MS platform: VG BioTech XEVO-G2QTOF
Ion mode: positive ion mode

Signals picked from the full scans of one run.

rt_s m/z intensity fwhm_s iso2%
50 963.525 1.1e3 1 -
50 292.846 1.6e4 3 12
50 710.654 3.3e3 2 59
50 880.574 2.7e3 2 -
50 1048.495 2.4e3 2 -
50 1384.341 1.4e3 1 -
50 878.575 2.6e3 2 -
50 794.615 2.4e3 2 -
50 796.612 2.0e3 2 -
50 207.889 1.2e3 3 -
50 534.702 2.4e3 1 -
51 532.701 2.5e3 1 -
51 448.741 1.5e3 1 -
51 280.818 2.7e3 1 -
51 247.912 1.2e3 1 -
51 214.048 2.5e3 1 -
51 211.085 2.3e3 2 -
51 282.816 1.9e3 1 -
51 198.053 1.9e3 1 -
51 114.894 1.5e3 1 -
51 104.107 1.1e4 2 -
51 112.896 3.2e3 1 -
51 296.067 2.3e3 2 -
51 219.027 2.1e4 3 8
51 381.079 1.9e4 2 11
51 173.128 9.2e3 2 -
51 176.092 5.0e3 2 -
51 212.852 2.6e3 2 -
51 175.119 1.8e3 1 -
51 209.959 1.4e3 1 -
51 160.097 1.7e4 2 -
51 142.086 6.1e3 2 -
51 261.930 1.8e3 1 -
51 223.973 1.8e3 1 -
52 81.034 1.8e3 2 -
52 174.897 1.6e3 1 -
52 298.992 1.4e3 1 -
52 304.150 2.5e3 2 -
52 109.028 2.7e3 3 -
52 181.071 2.2e3 2 -
